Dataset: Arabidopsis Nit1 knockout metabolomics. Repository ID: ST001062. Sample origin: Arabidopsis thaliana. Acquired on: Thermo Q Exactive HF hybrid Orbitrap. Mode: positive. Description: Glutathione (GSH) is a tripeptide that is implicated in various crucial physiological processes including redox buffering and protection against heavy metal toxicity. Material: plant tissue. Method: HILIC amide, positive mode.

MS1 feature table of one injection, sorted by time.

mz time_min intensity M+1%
205.0822 9.38 3.3e6 -
87.3075 9.38 2.3e6 -
173.1884 9.39 1.6e6 -
621.3199 9.40 9.0e6 22
177.9840 9.40 6.5e6 -
172.3238 9.40 5.2e6 -
175.7605 9.40 4.1e6 -
447.2075 9.40 4.1e6 -
157.1084 9.40 3.8e6 -
795.4310 9.40 3.6e6 -
359.1886 9.40 1.6e6 -
60.0560 9.40 1.6e6 -
85.0762 9.41 2.0e6 -
113.0711 9.42 3.2e6 -
284.0804 9.43 1.3e6 -
175.0919 9.44 1.7e6 -
190.1634 9.44 1.7e6 -
175.1384 9.44 3.8e6 -
191.0663 9.45 1.7e6 -
60.0561 9.45 1.1e6 -
74.0240 9.46 1.3e6 -
109.0286 9.46 8.8e6 4
114.1028 9.46 5.0e6 -
351.2132 9.46 2.5e6 -
343.1237 9.46 1.7e6 -
278.0638 9.46 1.2e6 -
243.0268 9.47 4.2e6 -
175.0803 9.47 2.3e6 -
127.0391 9.47 2.1e6 -
85.0285 9.47 2.1e6 -
325.1135 9.47 1.9e6 -
145.0497 9.47 1.8e6 -
97.0286 9.47 1.8e6 -
246.1816 9.47 1.6e6 -
89.1074 9.48 2.2e6 -
651.2824 9.48 1.2e6 -
355.1552 9.49 8.5e6 18
244.0932 9.49 2.8e6 -
112.0871 9.49 2.5e6 -
129.1024 9.50 5.4e6 -
90.0551 9.50 2.1e6 -
307.1614 9.50 1.7e6 -
304.2234 9.50 6.1e6 14
276.1194 9.50 4.6e6 -
189.1350 9.50 3.7e6 -
275.0530 9.50 2.4e6 -
161.1285 9.50 1.6e6 -
284.0804 9.51 1.7e6 -
786.1652 9.51 1.5e6 -
115.0867 9.52 8.2e6 -
132.1327 9.52 3.2e6 -
293.2341 9.52 2.1e6 -
106.0500 9.52 1.3e6 -
393.2348 9.53 7.3e6 20
134.0944 9.54 2.5e6 -
97.0762 9.54 2.0e6 -
203.1028 9.54 3.8e6 -
409.2296 9.54 1.7e6 -
318.2028 9.54 1.6e6 -
260.0534 9.57 7.0e6 -
273.1196 9.57 4.0e6 13
262.1037 9.58 3.1e6 -
98.9843 9.58 2.4e6 -
278.0639 9.58 2.0e6 -
261.0374 9.58 4.4e6 -
318.1300 9.58 3.2e6 14
264.1922 9.58 2.7e6 -
175.1436 9.59 1.3e6 -
204.1346 9.60 6.8e6 6
304.1507 9.60 3.1e6 14
73.2939 9.60 1.8e6 -
216.2074 9.60 1.3e6 -
333.1408 9.60 1.1e6 -
100.0758 9.61 6.9e6 -
187.0004 9.61 4.1e6 -
237.0161 9.61 2.1e6 -
219.0055 9.61 1.6e6 -
424.1026 9.61 4.9e6 18
273.0373 9.61 1.2e6 -
221.0770 9.61 1.2e6 -
119.0817 9.62 1.4e6 -
435.1370 9.63 1.3e6 -
100.0758 9.63 6.9e6 -
350.2286 9.63 1.7e6 14
132.0480 9.65 1.2e6 -
304.1871 9.65 8.2e6 15
360.1505 9.66 7.9e6 13
343.1240 9.66 2.0e6 -
146.1653 9.67 5.6e6 9
232.1658 9.67 1.7e6 -
133.0912 9.68 2.0e6 -
116.0661 9.68 1.4e6 -
304.2234 9.68 7.3e6 16
118.0864 9.68 2.5e6 -
286.1401 9.68 1.6e6 -
135.1015 9.68 1.2e6 -
123.0554 9.69 7.1e6 -
332.5622 9.69 4.4e6 22
133.1032 9.69 2.6e6 -
175.1121 9.69 2.2e6 -
133.0923 9.69 1.3e6 -
355.1551 9.70 7.8e6 15
248.0881 9.70 3.1e6 -
116.0729 9.70 2.9e6 -
116.0757 9.70 1.8e6 -
308.2184 9.70 1.4e6 -
421.1215 9.70 7.5e6 15
437.2246 9.70 2.7e6 18
264.1080 9.70 1.2e6 -
130.0501 9.71 5.8e6 -
147.0670 9.71 1.8e6 -
204.1346 9.71 8.6e6 9
393.2349 9.71 5.4e6 16
221.1499 9.71 2.0e6 -
146.0813 9.71 1.7e6 -
393.1274 9.71 1.3e6 -
327.1307 9.72 1.5e6 -
265.1398 9.72 1.4e6 -
98.9843 9.73 8.9e6 -
207.0056 9.73 6.2e6 9
521.0673 9.73 5.0e6 13
109.0286 9.73 1.9e6 -
258.1452 9.73 1.5e6 22
453.2196 9.73 1.4e6 19
277.1398 9.73 7.9e6 12
318.1300 9.73 6.1e6 12
200.0321 9.73 4.1e6 -
258.1104 9.73 3.0e6 12
309.1296 9.73 3.0e6 -
502.1166 9.73 2.8e6 20
235.1291 9.73 2.6e6 10
298.0973 9.73 2.5e6 15
332.1456 9.73 1.5e6 9
293.1169 9.74 5.5e6 11
248.1243 9.74 4.7e6 11
74.0602 9.74 2.3e6 -
306.6540 9.74 1.6e6 -
374.1297 9.75 7.1e6 13
231.0980 9.75 1.7e6 -
273.1434 9.75 1.5e6 -
273.1197 9.75 1.4e6 -
595.1039 9.75 1.8e6 21
612.1282 9.76 3.2e6 24
118.0864 9.76 2.9e6 -
83.7667 9.76 1.3e6 -
304.1510 9.77 5.9e6 8
305.1348 9.77 2.9e6 15
251.1604 9.77 2.0e6 -
205.1185 9.77 1.7e6 -
152.5846 9.77 1.1e6 -
285.1197 9.78 3.1e6 -
264.1922 9.78 2.5e6 -
279.1554 9.78 2.3e6 -
276.1558 9.78 1.9e6 -
489.1153 9.78 1.5e6 -
119.0817 9.78 5.8e6 -
123.0554 9.78 3.5e6 -
265.1398 9.78 2.3e6 -
112.0871 9.78 1.6e6 -
177.0871 9.78 1.4e6 -
262.1402 9.78 1.2e6 -
216.2074 9.78 1.2e6 -
295.1139 9.80 1.9e6 -
601.2095 9.80 1.8e6 -
359.0854 9.80 1.8e6 -
251.1668 9.80 1.5e6 23
254.5893 9.81 3.0e6 25
662.2147 9.81 2.8e6 26
301.6544 9.81 2.4e6 25
405.1622 9.81 2.2e6 11
138.0894 9.81 1.3e6 -
133.0279 9.82 5.2e6 -
223.0751 9.82 1.4e6 18
207.0979 9.83 3.9e6 8
289.0494 9.83 3.8e6 10
84.0446 9.83 3.2e6 -
115.0868 9.83 1.7e6 -
325.0706 9.83 1.5e6 -
235.0928 9.83 1.3e6 13
248.0221 9.83 1.3e6 -
422.0871 9.83 1.3e6 15
308.0915 9.83 1.2e6 19
339.1403 9.83 1.1e6 16
133.0610 9.84 3.0e6 6
262.1403 9.85 7.2e6 12
290.1464 9.86 4.5e6 12
100.0759 9.86 7.0e6 -
168.0658 9.88 5.5e6 8
608.0898 9.88 2.6e6 22
96.0446 9.88 2.2e6 -
251.1604 9.88 1.1e6 18
144.0658 9.89 6.3e6 7
102.0551 9.89 4.3e6 -
84.0446 9.89 3.6e6 -
118.0864 9.89 3.2e6 -
126.0552 9.89 2.3e6 -
123.0555 9.89 3.3e6 -
148.0601 9.89 2.1e6 -
98.0602 9.89 1.4e6 -
102.0553 9.90 3.8e6 -
298.1878 9.90 2.8e6 14
198.0892 9.90 1.2e6 -
88.0758 9.91 5.5e6 -
180.0882 9.91 4.3e6 5
469.2147 9.91 1.6e6 20
359.0855 9.91 1.5e6 11
349.1359 9.91 1.4e6 13
118.0866 9.92 3.2e6 -
323.1089 9.92 2.3e6 13
486.1458 9.93 2.2e6 21
74.0602 9.93 2.0e6 -
293.7000 9.93 1.9e6 38
309.1660 9.95 3.4e6 14
295.1504 9.95 9.3e6 13
390.0802 9.95 1.9e6 12
118.0652 9.95 1.7e6 -
422.0366 9.95 1.6e6 -
128.0708 9.95 1.2e6 -
378.2245 9.96 1.5e6 50
405.0101 9.96 1.4e6 10
455.1513 9.97 1.9e6 15
196.0642 9.97 1.3e6 -
205.0823 9.98 3.4e6 9
536.1830 9.98 2.4e6 16
444.1353 9.98 1.8e6 19
240.0718 9.98 1.4e6 -
414.1248 9.98 1.4e6 -
88.0758 9.98 4.9e6 -
513.2046 9.98 2.2e6 22
136.0620 9.98 1.4e6 -
375.0806 9.99 2.2e6 -
471.1464 10.00 6.8e6 22
76.0358 10.00 5.1e6 13
428.0373 10.00 5.0e6 11
268.6107 10.00 4.8e6 24
261.0374 10.00 2.9e6 10
177.0872 10.00 2.0e6 -
305.1347 10.00 1.4e6 -
286.1401 10.01 8.7e6 14
76.0365 10.01 6.2e6 10
185.0923 10.01 1.6e6 -
100.0759 10.02 6.7e6 -
76.0374 10.02 3.6e6 -
370.7018 10.02 2.9e6 40
216.6448 10.02 1.6e6 -
480.8996 10.02 3.9e6 64
246.6157 10.02 3.9e6 25
492.2242 10.02 1.3e6 -
720.8458 10.02 1.3e6 60
218.1866 10.03 4.7e6 -
123.0554 10.03 2.9e6 -
455.2353 10.03 2.6e6 -
72.0809 10.03 2.4e6 -
261.1926 10.03 2.1e6 -
424.0875 10.03 2.1e6 -
499.2254 10.03 1.3e6 -
326.1199 10.04 7.0e6 24
123.0404 10.04 3.0e6 -
301.2240 10.04 1.7e6 -
217.2026 10.04 1.2e6 -
72.0809 10.04 8.3e6 -
147.1627 10.04 6.1e6 -
84.0809 10.04 2.3e6 -
83.5360 10.05 2.9e6 -
214.1402 10.05 2.2e6 9
129.0202 10.05 9.8e6 9
355.9804 10.05 4.4e6 -
91.5425 10.05 3.6e6 -
337.9698 10.05 3.6e6 -
224.9899 10.05 3.4e6 6
225.9868 10.05 3.1e6 -
82.0139 10.05 2.9e6 -
83.0376 10.05 2.7e6 -
179.9814 10.05 2.7e6 14
423.9553 10.05 2.4e6 45
200.9733 10.05 2.0e6 -
356.9815 10.05 1.9e6 -
357.9776 10.05 1.8e6 34
182.9626 10.05 1.8e6 13
218.9839 10.05 1.7e6 -
338.9709 10.05 1.7e6 -
286.9589 10.05 1.7e6 -
309.9750 10.05 1.6e6 35
83.0389 10.05 1.5e6 -
68.9823 10.05 1.5e6 -
339.9670 10.05 1.4e6 30
71.0293 10.05 1.4e6 -
314.9539 10.05 1.3e6 17
268.9482 10.05 1.3e6 -
114.0038 10.05 1.2e6 -
86.9928 10.05 1.2e6 -
323.0915 10.05 1.1e6 -
316.9780 10.06 9.8e6 27
171.0436 10.06 1.9e6 -
73.5318 10.06 1.8e6 -
378.9964 10.06 1.7e6 -
293.9619 10.06 1.6e6 33
402.9633 10.06 1.6e6 -
161.9708 10.06 1.6e6 -
155.0302 10.06 1.5e6 -
170.0463 10.06 1.5e6 -
94.5463 10.06 1.2e6 -
589.0324 10.07 8.3e6 29
221.0080 10.07 8.2e6 11
584.0898 10.07 6.6e6 20
192.0620 10.07 5.4e6 10
72.0809 10.07 4.4e6 -
244.0241 10.07 4.1e6 11
422.0367 10.07 4.1e6 -
95.0440 10.07 3.0e6 -
94.5453 10.07 1.9e6 -
276.9649 10.07 1.7e6 -
368.9397 10.07 1.3e6 -
675.0182 10.07 1.2e6 -
88.0758 10.08 4.7e6 -
100.0759 10.09 6.9e6 -
329.0531 10.10 1.4e6 51
631.2676 10.10 1.2e6 -
318.0684 10.11 6.2e6 36
635.1293 10.11 3.5e6 32
308.0813 10.11 2.4e6 28
133.0974 10.11 1.5e6 -
319.0669 10.11 1.5e6 -
184.0736 10.11 8.3e6 5
146.1584 10.11 3.0e6 -
337.1721 10.11 1.3e6 9
647.2151 10.11 1.2e6 -
72.0809 10.12 6.7e6 -
156.0770 10.12 5.3e6 -
275.2082 10.12 3.0e6 14
218.1866 10.12 2.6e6 -
164.0742 10.12 2.5e6 -
261.1926 10.12 1.8e6 10
148.1720 10.12 1.5e6 -
203.1870 10.12 1.1e6 -
278.2078 10.13 2.6e6 16
291.0762 10.13 2.0e6 -
278.5730 10.13 1.6e6 -
88.0759 10.14 4.9e6 -
808.6727 10.14 2.6e6 -
718.9319 10.14 1.6e6 -
808.5467 10.14 1.4e6 76
718.8209 10.14 1.3e6 93
123.0554 10.15 4.0e6 -
84.0446 10.15 2.9e6 -
719.0432 10.15 2.0e6 -
744.0842 10.15 2.0e6 28
808.7976 10.15 1.5e6 -
128.0194 10.16 8.6e6 -
100.0758 10.16 7.5e6 -
234.1816 10.16 5.8e6 14
88.0758 10.16 4.9e6 -
72.0809 10.16 4.7e6 -
260.2085 10.17 1.1e6 -
72.0809 10.19 4.2e6 -
123.0554 10.19 3.2e6 -
536.1828 10.22 1.8e6 -
100.0758 10.24 7.0e6 -
88.0759 10.25 5.1e6 -
477.1406 10.25 1.5e6 16
118.0653 10.25 1.6e6 -
118.0864 10.26 2.9e6 -
102.0551 10.27 3.6e6 -
123.0554 10.27 3.1e6 8
130.0501 10.27 4.5e6 -
100.0758 10.30 7.5e6 7
214.9178 10.31 7.9e6 5
151.0354 10.31 6.6e6 -
72.0809 10.31 5.6e6 5
90.5260 10.31 2.9e6 -
130.1421 10.31 2.8e6 -
79.0180 10.31 1.8e6 -
102.9704 10.31 1.4e6 -
230.1180 10.31 1.3e6 -
273.9551 10.32 4.6e6 3
232.9285 10.32 4.1e6 -
185.0236 10.32 3.9e6 3
296.9712 10.32 3.3e6 -
99.5313 10.32 2.2e6 -
385.9025 10.32 1.9e6 -
111.0393 10.32 1.5e6 -
88.9527 10.32 1.3e6 -
102.0340 10.32 1.2e6 -
344.8759 10.32 1.2e6 -
88.0759 10.32 5.9e6 -
129.9791 10.32 1.7e6 -
84.0445 10.35 2.9e6 -
112.1122 10.35 9.3e6 -
118.0653 10.35 1.8e6 -
309.2220 10.35 1.6e6 13
123.0555 10.36 2.5e6 -
146.1585 10.39 2.9e6 -
112.1122 10.40 8.0e6 -
203.2234 10.41 3.1e6 14
100.0759 10.43 7.4e6 -
118.0864 10.43 2.7e6 -
88.0759 10.44 5.7e6 -
84.9598 10.47 8.0e6 -
74.0602 10.47 1.8e6 -
74.0966 10.47 1.7e6 -
